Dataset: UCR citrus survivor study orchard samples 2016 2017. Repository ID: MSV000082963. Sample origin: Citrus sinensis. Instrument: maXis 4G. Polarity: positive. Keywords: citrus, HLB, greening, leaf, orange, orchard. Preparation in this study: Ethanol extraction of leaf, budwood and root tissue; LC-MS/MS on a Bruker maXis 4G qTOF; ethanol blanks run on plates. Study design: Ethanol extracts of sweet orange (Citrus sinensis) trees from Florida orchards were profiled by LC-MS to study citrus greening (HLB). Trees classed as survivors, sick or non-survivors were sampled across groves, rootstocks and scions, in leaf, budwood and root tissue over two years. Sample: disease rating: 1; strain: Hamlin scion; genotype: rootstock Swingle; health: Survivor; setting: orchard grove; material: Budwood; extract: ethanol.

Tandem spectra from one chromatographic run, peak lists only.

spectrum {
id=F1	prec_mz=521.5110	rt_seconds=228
121.033, 12%
137.060, 17%
143.078, 14%
258.074, 19%
259.054, 16%
274.070, 59%
280.080, 21%
311.153, 12%
332.088, 13%
339.965, 13%
410.140, 15%
411.764, 13%
443.118, 13%
448.087, 16%
459.274, 25%
477.439, 13%
490.115, 14%
498.491, 100%
507.497, 57%
507.996, 24%
516.502, 19%
519.155, 15%
}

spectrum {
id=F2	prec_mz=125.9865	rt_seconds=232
84.960, 100%
94.017, 11%
102.907, 11%
102.976, 18%
109.085, 14%
121.000, 9%
124.031, 21%
}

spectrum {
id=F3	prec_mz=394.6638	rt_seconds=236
157.099, 7%
159.035, 8%
173.056, 8%
178.988, 7%
199.092, 7%
237.167, 7%
249.113, 10%
251.114, 10%
260.117, 8%
261.133, 13%
270.138, 22%
279.145, 100%
288.149, 16%
305.136, 7%
313.141, 10%
322.151, 20%
329.141, 7%
369.149, 8%
369.660, 7%
378.672, 8%
383.156, 12%
392.160, 8%
}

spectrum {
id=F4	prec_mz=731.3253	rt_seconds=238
143.087, 8%
242.114, 13%
376.147, 41%
376.652, 18%
377.183, 10%
405.182, 11%
474.229, 9%
523.306, 19%
524.304, 8%
583.332, 11%
627.306, 9%
685.348, 10%
700.394, 26%
707.324, 20%
713.336, 25%
714.347, 17%
721.294, 8%
728.254, 9%
728.314, 8%
728.395, 68%
729.402, 47%
731.326, 100%
}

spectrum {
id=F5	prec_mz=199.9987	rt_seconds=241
84.962, 15%
106.995, 10%
125.004, 33%
128.946, 13%
135.140, 9%
138.054, 13%
140.008, 15%
141.953, 9%
147.003, 11%
158.002, 9%
158.020, 15%
158.960, 28%
162.931, 9%
163.151, 14%
174.978, 24%
176.013, 21%
176.933, 14%
176.982, 45%
185.115, 15%
194.054, 12%
194.989, 9%
199.999, 100%
}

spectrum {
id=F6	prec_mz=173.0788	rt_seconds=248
84.960, 10%
87.049, 7%
102.011, 5%
115.962, 6%
122.002, 6%
122.021, 9%
130.041, 9%
132.005, 14%
143.989, 8%
149.032, 6%
149.075, 9%
149.944, 7%
150.014, 100%
173.079, 70%
}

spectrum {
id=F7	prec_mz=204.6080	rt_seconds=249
81.069, 9%
94.071, 11%
114.033, 8%
135.054, 10%
140.048, 12%
140.072, 9%
144.062, 20%
151.060, 8%
153.068, 9%
158.057, 22%
158.077, 11%
163.084, 11%
167.066, 21%
175.085, 9%
176.028, 10%
176.072, 9%
181.007, 11%
184.096, 21%
186.123, 9%
190.055, 8%
193.101, 100%
202.105, 90%
}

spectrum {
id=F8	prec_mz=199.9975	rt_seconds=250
106.995, 17%
111.081, 10%
125.003, 12%
128.950, 7%
153.956, 10%
157.980, 11%
158.005, 14%
158.975, 18%
159.009, 16%
165.129, 6%
173.030, 5%
174.984, 9%
175.972, 21%
176.014, 16%
176.979, 100%
182.090, 18%
184.970, 17%
185.110, 11%
192.985, 10%
194.994, 7%
199.997, 79%
}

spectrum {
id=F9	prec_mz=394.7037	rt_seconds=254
130.067, 25%
131.075, 7%
170.064, 15%
202.065, 6%
208.112, 8%
228.024, 7%
254.172, 6%
258.150, 6%
272.150, 6%
283.146, 7%
285.153, 6%
321.091, 9%
330.677, 6%
331.100, 8%
339.125, 7%
345.833, 7%
349.178, 8%
350.186, 6%
351.003, 9%
367.185, 7%
380.714, 24%
394.704, 100%
}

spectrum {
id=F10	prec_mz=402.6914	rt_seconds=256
130.066, 15%
131.070, 2%
170.061, 2%
254.080, 1%
302.138, 1%
330.174, 1%
331.155, 1%
338.165, 2%
338.667, 2%
339.161, 2%
339.662, 1%
340.164, 1%
344.158, 1%
347.177, 1%
353.168, 2%
364.129, 1%
380.187, 1%
388.692, 3%
389.196, 3%
393.682, 2%
395.702, 1%
402.692, 100%
}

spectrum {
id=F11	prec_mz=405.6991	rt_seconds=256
130.067, 12%
131.071, 5%
256.081, 2%
268.120, 2%
274.113, 4%
285.137, 4%
288.134, 3%
316.115, 2%
317.665, 2%
325.152, 3%
332.663, 2%
338.171, 2%
340.030, 2%
353.674, 2%
360.686, 2%
385.736, 2%
394.710, 2%
396.195, 2%
402.693, 7%
403.192, 100%
403.695, 40%
405.704, 9%
}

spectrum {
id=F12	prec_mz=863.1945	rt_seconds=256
163.029, 4%
165.051, 5%
289.076, 5%
323.210, 4%
331.250, 5%
365.168, 6%
394.707, 4%
402.691, 100%
403.194, 50%
403.697, 14%
404.191, 7%
444.798, 4%
502.128, 5%
515.234, 4%
602.301, 4%
638.623, 5%
758.743, 5%
779.275, 6%
794.417, 4%
816.967, 7%
859.271, 9%
861.285, 7%
}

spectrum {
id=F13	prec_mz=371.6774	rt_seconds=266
177.013, 3%
211.094, 4%
227.865, 3%
239.075, 4%
250.127, 3%
279.130, 4%
285.137, 5%
305.139, 4%
313.660, 4%
318.864, 4%
320.657, 3%
326.653, 3%
327.157, 6%
327.653, 15%
335.669, 7%
340.658, 6%
341.155, 3%
349.665, 30%
350.164, 5%
362.672, 10%
363.173, 3%
371.678, 100%
}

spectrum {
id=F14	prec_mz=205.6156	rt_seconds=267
139.143, 7%
150.061, 7%
151.151, 8%
162.097, 7%
163.113, 7%
167.041, 7%
170.096, 13%
171.091, 7%
175.783, 11%
176.098, 13%
181.117, 11%
183.139, 6%
185.104, 48%
185.808, 8%
189.044, 8%
189.116, 7%
194.107, 77%
200.880, 8%
203.060, 11%
203.113, 100%
204.070, 7%
204.114, 9%
}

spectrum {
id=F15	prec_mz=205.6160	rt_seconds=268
84.958, 13%
124.992, 7%
130.022, 7%
135.059, 7%
143.996, 13%
152.080, 8%
153.073, 7%
162.010, 8%
163.003, 6%
171.105, 8%
176.096, 40%
185.101, 47%
187.067, 7%
189.037, 7%
190.028, 8%
193.038, 8%
193.072, 10%
194.107, 78%
194.865, 11%
198.967, 7%
203.078, 8%
203.113, 100%
}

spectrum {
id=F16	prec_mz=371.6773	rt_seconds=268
115.037, 8%
142.082, 9%
177.054, 8%
181.015, 8%
185.105, 8%
186.056, 8%
237.033, 8%
251.985, 13%
270.118, 8%
314.011, 10%
315.088, 16%
322.065, 10%
322.904, 8%
332.051, 8%
342.664, 9%
343.085, 63%
350.171, 14%
351.169, 15%
358.104, 16%
359.133, 9%
362.670, 10%
371.680, 100%
}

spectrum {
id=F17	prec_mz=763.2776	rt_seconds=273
105.018, 28%
127.041, 48%
161.060, 37%
191.078, 20%
194.095, 17%
231.047, 27%
285.322, 16%
315.078, 20%
369.177, 18%
391.183, 21%
393.211, 27%
411.202, 37%
429.058, 16%
437.203, 18%
455.202, 26%
515.224, 100%
516.226, 29%
517.255, 17%
592.908, 18%
661.193, 16%
675.291, 16%
706.678, 16%
}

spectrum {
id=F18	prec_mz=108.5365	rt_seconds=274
96.009, 10%
96.506, 11%
97.515, 29%
98.014, 13%
98.512, 100%
106.522, 15%
}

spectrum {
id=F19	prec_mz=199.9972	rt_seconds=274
84.959, 18%
124.056, 18%
125.003, 12%
129.063, 11%
145.067, 11%
158.006, 11%
158.961, 14%
165.067, 12%
168.018, 12%
169.032, 16%
174.977, 13%
175.972, 25%
176.013, 48%
176.038, 17%
176.984, 37%
178.044, 13%
181.122, 19%
188.973, 11%
189.121, 14%
192.984, 12%
194.998, 21%
199.996, 100%
}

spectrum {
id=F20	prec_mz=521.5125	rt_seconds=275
75.048, 13%
187.011, 12%
194.088, 15%
237.274, 14%
263.928, 11%
265.936, 12%
277.178, 13%
307.088, 13%
347.096, 11%
368.919, 13%
387.084, 13%
400.998, 12%
404.498, 23%
432.905, 14%
498.497, 63%
499.238, 17%
507.413, 12%
507.503, 100%
507.986, 14%
509.493, 15%
510.005, 13%
519.172, 15%
}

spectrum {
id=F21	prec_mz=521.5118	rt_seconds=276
129.078, 15%
177.057, 17%
245.073, 13%
291.942, 16%
292.140, 18%
319.142, 13%
330.976, 14%
334.857, 14%
355.260, 15%
370.179, 14%
392.829, 13%
395.483, 17%
395.836, 14%
413.823, 13%
431.201, 14%
449.956, 19%
475.824, 13%
488.144, 13%
498.495, 89%
507.499, 100%
510.005, 29%
519.003, 35%
}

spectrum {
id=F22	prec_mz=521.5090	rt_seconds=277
109.066, 17%
167.116, 12%
222.988, 12%
229.923, 12%
247.930, 14%
258.125, 12%
382.150, 13%
395.186, 17%
401.088, 15%
449.125, 16%
461.194, 12%
470.702, 11%
492.302, 12%
498.495, 60%
498.999, 23%
507.496, 100%
508.000, 36%
508.472, 12%
516.473, 14%
517.020, 17%
519.165, 12%
519.239, 14%
}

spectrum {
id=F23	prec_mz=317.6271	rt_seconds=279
135.090, 30%
149.059, 32%
185.057, 31%
193.186, 27%
195.106, 34%
203.101, 28%
208.096, 37%
217.099, 48%
217.117, 37%
219.060, 34%
225.113, 27%
229.108, 77%
234.090, 35%
238.110, 36%
239.087, 33%
247.110, 41%
252.105, 59%
256.089, 46%
265.080, 52%
269.102, 41%
283.108, 100%
290.888, 30%
}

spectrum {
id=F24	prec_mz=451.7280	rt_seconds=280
86.097, 3%
171.068, 3%
200.107, 2%
224.073, 2%
239.117, 2%
245.121, 2%
257.122, 2%
319.656, 2%
346.177, 3%
352.691, 2%
355.181, 2%
385.961, 2%
388.714, 3%
388.903, 3%
396.848, 4%
400.088, 3%
402.214, 4%
424.240, 3%
430.205, 2%
437.722, 3%
438.230, 5%
451.729, 100%
}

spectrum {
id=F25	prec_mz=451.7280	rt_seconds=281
206.083, 1%
216.101, 2%
287.133, 1%
295.124, 1%
303.147, 1%
309.141, 1%
315.139, 2%
331.157, 1%
333.359, 1%
345.667, 2%
346.172, 2%
360.686, 2%
372.864, 1%
402.712, 2%
403.205, 2%
432.875, 2%
433.254, 1%
437.725, 6%
437.756, 3%
438.226, 3%
442.720, 2%
451.728, 100%
}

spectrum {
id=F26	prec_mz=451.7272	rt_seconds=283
130.066, 7%
170.067, 2%
257.105, 2%
309.752, 2%
322.376, 2%
323.157, 2%
330.160, 1%
343.672, 2%
345.669, 2%
377.705, 1%
382.196, 1%
388.201, 2%
388.891, 1%
402.704, 6%
403.206, 6%
403.708, 2%
409.698, 3%
410.168, 2%
410.201, 2%
437.774, 2%
438.226, 2%
451.728, 100%
}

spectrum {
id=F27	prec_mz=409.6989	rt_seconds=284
130.067, 9%
131.071, 1%
170.061, 1%
299.105, 1%
305.161, 1%
326.145, 1%
330.160, 1%
331.672, 1%
339.163, 1%
344.164, 1%
345.174, 2%
345.667, 1%
349.390, 1%
353.150, 1%
360.183, 1%
367.188, 1%
374.179, 2%
381.693, 1%
388.887, 1%
395.700, 2%
400.699, 1%
409.699, 100%
}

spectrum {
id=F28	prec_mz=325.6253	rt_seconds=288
83.086, 29%
115.052, 25%
171.120, 22%
180.998, 24%
197.085, 22%
213.065, 21%
217.930, 22%
225.104, 21%
229.077, 24%
241.046, 34%
259.098, 34%
271.104, 29%
273.000, 26%
276.920, 24%
282.093, 34%
285.108, 100%
293.077, 25%
295.097, 26%
302.074, 21%
303.109, 27%
304.302, 23%
323.104, 23%
}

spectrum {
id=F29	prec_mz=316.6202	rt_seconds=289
95.013, 6%
149.061, 13%
168.058, 3%
180.045, 3%
183.044, 4%
198.080, 4%
200.079, 4%
206.082, 4%
207.086, 4%
238.093, 4%
242.093, 3%
243.082, 4%
251.109, 5%
264.092, 3%
268.097, 4%
273.087, 14%
275.053, 3%
282.095, 100%
283.097, 9%
285.101, 5%
291.104, 7%
294.105, 25%
}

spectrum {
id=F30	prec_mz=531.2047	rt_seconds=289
161.059, 37%
321.192, 11%
339.201, 10%
471.200, 11%
477.191, 36%
477.689, 16%
478.188, 11%
483.184, 13%
486.192, 36%
486.699, 17%
490.174, 37%
490.678, 27%
493.184, 100%
494.186, 19%
499.182, 52%
499.687, 22%
500.184, 14%
501.181, 51%
502.183, 27%
508.190, 10%
510.682, 10%
511.205, 11%
}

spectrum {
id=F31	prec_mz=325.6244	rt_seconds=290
129.995, 25%
151.057, 15%
156.088, 15%
157.057, 15%
158.115, 17%
158.885, 16%
159.040, 16%
169.099, 16%
170.057, 15%
211.109, 18%
215.037, 15%
223.093, 20%
233.883, 16%
254.107, 17%
272.814, 20%
273.099, 19%
281.114, 15%
282.094, 100%
293.072, 20%
294.846, 17%
302.090, 28%
313.089, 21%
}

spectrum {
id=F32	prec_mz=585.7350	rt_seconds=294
129.105, 4%
130.066, 12%
159.092, 3%
170.061, 4%
277.023, 2%
361.148, 2%
401.676, 3%
410.192, 3%
417.147, 2%
427.676, 3%
436.154, 2%
478.691, 2%
480.199, 2%
492.691, 2%
494.185, 3%
498.691, 2%
536.721, 2%
543.519, 2%
549.739, 4%
576.727, 2%
577.761, 2%
585.734, 100%
}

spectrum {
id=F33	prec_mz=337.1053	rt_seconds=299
171.010, 8%
204.887, 6%
219.021, 6%
234.947, 7%
236.033, 7%
237.033, 7%
254.036, 7%
269.914, 9%
276.910, 12%
281.931, 6%
282.092, 6%
288.916, 9%
294.078, 8%
306.901, 9%
308.915, 8%
310.884, 9%
312.922, 16%
313.220, 9%
313.937, 12%
315.122, 9%
328.937, 6%
337.102, 100%
}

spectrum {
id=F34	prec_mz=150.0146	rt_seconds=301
80.994, 11%
105.037, 21%
108.908, 9%
122.023, 11%
128.021, 9%
136.996, 12%
146.030, 9%
150.014, 100%
}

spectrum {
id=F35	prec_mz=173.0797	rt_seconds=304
84.957, 7%
109.101, 7%
111.039, 5%
122.019, 7%
124.978, 7%
130.011, 9%
131.010, 9%
131.932, 8%
132.008, 6%
133.040, 7%
133.106, 8%
133.973, 18%
149.030, 6%
149.939, 8%
149.963, 11%
150.014, 100%
151.018, 11%
159.971, 7%
162.008, 6%
170.050, 16%
173.082, 72%
}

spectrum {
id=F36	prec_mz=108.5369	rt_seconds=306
87.004, 42%
96.009, 100%
97.993, 28%
105.019, 26%
}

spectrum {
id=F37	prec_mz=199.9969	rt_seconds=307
96.998, 13%
106.991, 9%
143.999, 11%
156.968, 12%
157.924, 9%
157.998, 15%
158.973, 30%
161.964, 14%
168.966, 10%
174.973, 13%
176.014, 29%
176.975, 55%
176.997, 16%
178.951, 14%
180.951, 10%
181.985, 12%
183.139, 13%
185.054, 15%
187.130, 10%
194.996, 20%
196.998, 10%
199.997, 100%
}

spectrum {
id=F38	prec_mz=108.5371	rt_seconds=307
77.003, 50%
87.003, 100%
88.025, 39%
96.010, 22%
99.001, 24%
}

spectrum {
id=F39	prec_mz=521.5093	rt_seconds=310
191.088, 10%
225.075, 10%
236.959, 8%
323.116, 9%
348.002, 9%
370.886, 8%
376.888, 10%
434.220, 9%
440.841, 8%
442.494, 10%
498.499, 61%
499.018, 8%
500.978, 10%
502.895, 9%
505.818, 8%
506.401, 10%
507.500, 100%
508.002, 10%
508.495, 9%
508.538, 12%
509.997, 21%
519.501, 8%
}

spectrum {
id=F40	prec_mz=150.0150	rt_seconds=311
80.949, 9%
98.975, 10%
99.007, 16%
100.024, 10%
121.952, 5%
122.006, 10%
128.021, 33%
131.070, 15%
131.928, 8%
132.002, 15%
133.074, 6%
146.032, 13%
146.065, 11%
150.015, 100%
}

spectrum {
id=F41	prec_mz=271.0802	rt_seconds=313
175.035, 20%
189.994, 21%
195.018, 36%
200.944, 23%
202.247, 22%
204.030, 29%
210.037, 24%
213.030, 26%
225.005, 21%
232.018, 21%
233.040, 100%
241.051, 32%
242.043, 24%
245.244, 24%
249.051, 20%
249.173, 19%
251.037, 86%
252.062, 96%
257.069, 89%
260.074, 67%
267.111, 35%
269.077, 85%
}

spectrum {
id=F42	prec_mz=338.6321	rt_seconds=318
98.975, 51%
116.987, 28%
121.068, 16%
134.997, 56%
135.079, 21%
140.003, 23%
145.063, 20%
153.008, 29%
158.013, 70%
176.023, 56%
212.095, 18%
216.116, 71%
217.119, 15%
220.096, 22%
234.092, 39%
243.097, 100%
252.103, 57%
259.111, 29%
264.103, 28%
273.108, 51%
304.112, 29%
337.105, 82%
}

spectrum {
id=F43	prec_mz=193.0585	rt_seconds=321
114.969, 8%
135.044, 18%
143.022, 11%
145.013, 11%
149.132, 12%
150.012, 12%
152.032, 17%
159.983, 14%
161.038, 13%
165.129, 9%
170.045, 100%
170.956, 7%
171.014, 14%
173.065, 8%
179.047, 48%
180.056, 10%
182.054, 10%
183.037, 9%
184.047, 7%
185.060, 15%
186.066, 9%
193.056, 56%
}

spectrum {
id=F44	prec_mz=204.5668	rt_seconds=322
99.047, 10%
114.972, 21%
128.950, 12%
133.107, 9%
135.021, 10%
139.993, 9%
140.061, 10%
161.037, 9%
164.975, 11%
170.046, 25%
179.045, 15%
181.036, 9%
182.052, 49%
184.053, 21%
185.058, 31%
186.057, 16%
190.036, 14%
190.982, 9%
191.056, 31%
192.039, 100%
193.059, 99%
202.064, 15%
}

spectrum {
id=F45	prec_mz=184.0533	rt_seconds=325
112.889, 4%
113.969, 4%
124.035, 3%
128.065, 5%
129.067, 4%
133.045, 4%
146.991, 3%
147.042, 4%
149.035, 4%
152.030, 20%
152.133, 4%
156.980, 3%
159.971, 8%
161.038, 65%
164.045, 5%
166.027, 3%
166.997, 3%
170.042, 100%
171.041, 3%
173.043, 8%
179.049, 39%
182.051, 26%
}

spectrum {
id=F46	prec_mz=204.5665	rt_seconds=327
114.974, 23%
126.967, 16%
126.987, 12%
139.991, 13%
150.023, 13%
152.152, 17%
155.055, 13%
157.059, 14%
157.903, 20%
160.019, 67%
161.037, 82%
170.042, 72%
172.026, 21%
173.225, 14%
175.040, 24%
179.050, 49%
184.051, 46%
187.037, 13%
192.037, 52%
193.059, 100%
201.066, 14%
203.048, 12%
}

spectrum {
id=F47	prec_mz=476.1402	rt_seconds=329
175.038, 1%
229.087, 14%
230.090, 4%
248.057, 1%
251.069, 100%
252.073, 8%
257.058, 2%
266.072, 6%
267.079, 1%
269.080, 34%
270.084, 3%
275.072, 4%
285.047, 2%
292.095, 2%
303.061, 2%
321.065, 2%
362.098, 2%
371.109, 12%
372.111, 4%
380.110, 3%
476.136, 4%
}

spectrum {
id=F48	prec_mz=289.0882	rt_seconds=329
131.049, 3%
147.046, 4%
152.034, 4%
155.087, 6%
161.043, 4%
170.043, 5%
175.036, 5%
187.042, 3%
188.048, 4%
213.053, 6%
229.088, 39%
230.085, 6%
251.067, 16%
257.039, 4%
257.069, 18%
266.071, 70%
275.077, 100%
276.075, 4%
277.070, 4%
278.076, 7%
285.042, 4%
287.079, 11%
}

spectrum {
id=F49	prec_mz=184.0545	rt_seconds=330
84.959, 6%
97.972, 14%
102.904, 9%
113.962, 6%
127.975, 6%
131.975, 17%
143.025, 6%
145.093, 7%
152.033, 7%
154.026, 6%
156.026, 5%
159.972, 9%
161.038, 33%
162.006, 8%
165.091, 6%
170.044, 100%
174.969, 6%
174.989, 6%
179.018, 7%
179.049, 22%
182.049, 14%
184.053, 10%
}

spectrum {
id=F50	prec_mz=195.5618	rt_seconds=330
129.070, 4%
135.044, 8%
139.024, 5%
139.055, 4%
143.087, 9%
147.046, 5%
152.028, 11%
161.036, 70%
170.043, 100%
170.201, 5%
171.151, 5%
173.009, 4%
173.047, 5%
174.954, 4%
174.976, 10%
179.049, 19%
180.051, 5%
182.051, 14%
184.054, 11%
191.061, 4%
193.060, 76%
193.199, 5%
}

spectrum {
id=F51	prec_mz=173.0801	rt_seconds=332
83.085, 7%
103.997, 7%
115.958, 6%
122.020, 9%
124.977, 8%
127.019, 4%
132.003, 7%
133.970, 7%
142.990, 9%
149.024, 10%
149.941, 9%
150.014, 74%
161.975, 9%
162.020, 6%
162.869, 11%
167.950, 8%
170.070, 6%
173.079, 100%
}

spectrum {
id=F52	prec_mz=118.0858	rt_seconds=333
88.025, 12%
118.087, 100%
}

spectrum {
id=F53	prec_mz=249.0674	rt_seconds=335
109.067, 40%
143.056, 32%
162.102, 51%
173.127, 51%
175.017, 41%
175.155, 44%
197.030, 48%
203.177, 40%
210.115, 41%
212.025, 44%
214.919, 43%
219.045, 95%
220.943, 32%
224.052, 44%
226.047, 54%
228.043, 40%
230.047, 38%
235.048, 100%
238.027, 33%
238.062, 52%
245.939, 40%
247.046, 48%
}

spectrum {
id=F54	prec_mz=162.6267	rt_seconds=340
120.081, 56%
126.084, 30%
127.081, 30%
131.061, 100%
135.097, 29%
139.115, 29%
140.096, 21%
140.889, 32%
141.096, 69%
144.054, 30%
147.093, 91%
148.107, 30%
149.068, 59%
155.106, 25%
161.038, 32%
}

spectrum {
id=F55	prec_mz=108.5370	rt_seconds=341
80.995, 15%
87.006, 45%
88.004, 25%
95.011, 22%
96.009, 100%
105.024, 25%
}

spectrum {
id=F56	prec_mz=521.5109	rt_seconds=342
168.981, 18%
171.034, 12%
295.155, 12%
333.368, 12%
343.958, 15%
344.913, 13%
357.873, 11%
359.981, 11%
377.365, 11%
393.831, 17%
394.324, 13%
395.076, 13%
423.436, 16%
427.842, 14%
429.351, 13%
492.803, 12%
493.466, 16%
498.494, 43%
507.497, 100%
507.997, 40%
509.997, 24%
519.005, 12%
}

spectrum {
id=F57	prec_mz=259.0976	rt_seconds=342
116.056, 6%
145.068, 4%
173.062, 4%
177.057, 4%
182.074, 4%
194.902, 4%
198.924, 6%
201.001, 4%
201.056, 10%
217.054, 5%
218.930, 6%
220.958, 4%
229.052, 15%
234.941, 11%
238.960, 5%
244.954, 6%
248.943, 8%
252.932, 7%
252.957, 25%
254.960, 5%
255.043, 4%
259.101, 100%
}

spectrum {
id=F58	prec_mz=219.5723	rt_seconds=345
97.990, 10%
136.036, 8%
146.962, 18%
170.072, 8%
170.965, 8%
176.040, 8%
177.021, 8%
185.050, 41%
194.054, 27%
196.039, 11%
197.057, 16%
199.056, 9%
200.049, 14%
200.924, 9%
202.053, 10%
205.062, 8%
206.057, 17%
207.045, 100%
208.038, 10%
208.068, 36%
209.074, 10%
217.068, 17%
}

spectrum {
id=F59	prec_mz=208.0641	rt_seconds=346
84.961, 10%
143.998, 19%
160.031, 11%
162.010, 7%
169.041, 7%
170.024, 7%
171.087, 13%
176.047, 26%
179.046, 7%
185.015, 8%
185.048, 100%
185.230, 7%
186.049, 7%
194.054, 93%
195.054, 15%
196.787, 6%
197.059, 23%
198.063, 6%
199.068, 8%
200.050, 8%
206.056, 14%
208.063, 85%
}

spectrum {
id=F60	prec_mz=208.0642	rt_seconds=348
84.959, 10%
138.990, 4%
144.000, 13%
149.055, 4%
153.074, 7%
158.029, 6%
162.005, 5%
162.028, 4%
170.027, 5%
181.072, 6%
184.973, 11%
185.048, 100%
188.923, 6%
189.911, 4%
194.021, 6%
194.054, 84%
195.088, 5%
196.763, 5%
197.058, 13%
199.060, 7%
206.055, 6%
208.065, 41%
}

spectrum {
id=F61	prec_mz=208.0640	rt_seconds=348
84.959, 13%
91.034, 11%
95.091, 12%
98.987, 11%
102.967, 9%
125.990, 18%
143.993, 9%
148.095, 9%
162.008, 18%
170.032, 11%
172.052, 9%
176.025, 9%
176.045, 14%
184.972, 14%
185.047, 97%
189.085, 8%
194.053, 100%
196.806, 9%
197.061, 8%
199.078, 8%
202.246, 10%
208.067, 60%
}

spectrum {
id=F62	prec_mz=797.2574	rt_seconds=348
166.053, 2%
259.100, 6%
281.031, 2%
281.079, 100%
282.083, 24%
299.089, 43%
300.096, 6%
301.100, 2%
322.105, 4%
367.022, 2%
438.168, 2%
497.247, 2%
539.041, 2%
539.093, 3%
539.172, 43%
540.178, 7%
541.190, 3%
553.959, 2%
618.546, 2%
674.972, 2%
756.002, 2%
795.467, 3%
}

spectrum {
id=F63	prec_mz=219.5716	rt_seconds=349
90.977, 23%
105.034, 26%
114.972, 23%
125.004, 22%
131.047, 16%
137.054, 18%
146.968, 31%
156.023, 16%
173.021, 17%
176.041, 23%
185.048, 42%
195.003, 14%
197.053, 35%
199.062, 43%
204.047, 18%
205.122, 20%
206.053, 15%
207.043, 100%
208.060, 44%
214.064, 30%
215.064, 19%
217.986, 17%
}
